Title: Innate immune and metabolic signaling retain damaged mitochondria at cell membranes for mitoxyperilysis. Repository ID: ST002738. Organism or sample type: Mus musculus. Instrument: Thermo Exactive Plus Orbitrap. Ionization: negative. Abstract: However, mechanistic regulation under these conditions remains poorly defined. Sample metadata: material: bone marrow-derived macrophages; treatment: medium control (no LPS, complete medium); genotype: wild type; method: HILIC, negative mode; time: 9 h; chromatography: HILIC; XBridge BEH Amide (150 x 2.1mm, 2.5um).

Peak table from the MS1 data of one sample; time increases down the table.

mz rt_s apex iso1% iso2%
500.001 1108 2.0e6 - -
417.998 1108 2.0e6 - -
582.005 1108 2.0e6 - -
396.017 1108 1.6e6 - -
333.059 1113 8.3e6 8 -
445.053 1122 2.8e6 - -
467.035 1122 1.5e6 - -
116.973 1125 3.3e7 2 34
773.001 1125 3.1e6 - -
855.005 1125 1.6e6 - -
362.982 1132 2.1e7 8 30
444.985 1132 1.6e7 8 28
280.979 1132 1.2e7 5 27
526.987 1132 1.0e7 12 32
608.991 1132 7.1e6 12 29
338.937 1132 6.1e6 6 64
690.997 1132 5.3e6 16 22
420.940 1132 4.9e6 11 64
502.943 1132 3.8e6 9 64
584.947 1132 3.3e6 16 64
666.951 1132 2.5e6 15 55
256.934 1132 2.2e6 - -
316.890 1132 1.6e6 - -
200.973 1132 1.5e6 - -
748.957 1132 1.4e6 - -
198.976 1134 3.8e6 - -
314.893 1134 1.9e6 - -
300.001 1143 2.0e6 - -
307.115 1146 3.2e6 12 -
389.118 1146 2.1e6 11 -
318.512 1148 2.7e6 20 -
329.503 1148 1.5e6 - -
116.973 1151 2.4e7 - -
118.970 1151 8.1e6 - -
362.982 1151 7.2e6 7 27
92.928 1151 6.2e6 - -
280.979 1151 5.7e6 6 28
198.976 1151 2.2e6 - -
444.985 1153 4.4e6 11 29
526.987 1153 3.2e6 14 29
608.991 1153 2.7e6 - -
690.997 1153 1.9e6 20 30
326.000 1165 2.1e6 - -
60.017 1167 2.2e6 - -
222.015 1170 3.0e6 - -
305.069 1179 3.0e7 23 -
316.060 1179 1.3e7 2 -
327.051 1179 9.1e6 2 -
611.146 1179 6.1e6 22 7
633.128 1179 4.6e6 19 -
140.012 1179 4.3e6 - -
333.029 1179 4.0e6 - -
677.093 1179 3.6e6 20 6
655.110 1179 2.9e6 19 -
316.561 1179 2.3e6 - -
306.067 1179 2.3e6 - -
344.020 1179 2.1e6 - -
334.026 1179 1.7e6 - -
327.552 1179 1.7e6 - -
368.052 1179 1.6e6 - -
747.270 1191 3.0e6 33 9
549.180 1208 5.5e6 45 -
540.175 1208 1.9e6 45 -
246.146 1213 1.8e6 8 -
260.136 1216 3.1e6 7 -
746.286 1216 2.0e6 32 -
154.062 1218 3.5e6 5 -
216.135 1218 2.4e6 7 -
274.141 1223 3.2e6 9 -
168.043 1226 7.7e6 3 1
242.080 1226 5.7e6 6 -
146.046 1226 1.6e6 - -
605.194 1230 1.4e6 23 5
217.003 1233 2.1e6 5 -
78.959 1235 2.3e6 - -
133.014 1240 5.3e6 3 1
191.020 1245 1.0e7 6 1
890.974 1245 2.2e6 117 -
346.056 1245 2.0e6 9 -
306.077 1245 1.9e6 9 4
630.209 1248 3.0e6 54 -
216.135 1250 2.4e6 8 -
487.665 1253 1.6e6 41 -
452.189 1263 1.5e6 16 -
614.243 1287 1.9e6 23 5
767.250 1287 1.8e6 30 9
202.120 1297 1.7e6 6 -
503.180 1312 2.7e6 43 -
145.098 1343 3.7e7 7 -
154.062 1343 1.4e6 - -
75.008 1345 5.5e6 - -
173.104 1350 1.7e7 6 -
131.083 1350 7.0e6 4 -
191.020 1353 5.6e6 5 1
323.146 1368 5.4e6 13 1
83.025 1390 2.1e6 2 -
68.014 1423 1.7e6 - -
98.025 1425 2.8e6 3 -
232.975 1531 1.6e6 - -
201.026 1657 1.4e7 - -
203.023 1664 1.9e6 - -
202.027 1669 2.0e6 10 4
236.992 1682 1.5e6 - -
217.003 1812 4.6e6 - -
232.975 2340 1.8e6 - -
72.993 2488 1.8e6 - -
117.019 2488 1.5e6 - -
75.008 2498 9.7e6 2 -
293.176 2513 7.4e6 18 -
83.025 2516 2.8e6 2 -
68.014 2516 1.8e6 2 -
227.202 2521 2.9e6 12 -
255.233 2523 1.4e7 17 1
283.264 2528 2.0e6 17 1
160.842 2566 4.3e6 - -
162.839 2566 4.0e6 - -
187.861 2608 2.0e6 - -
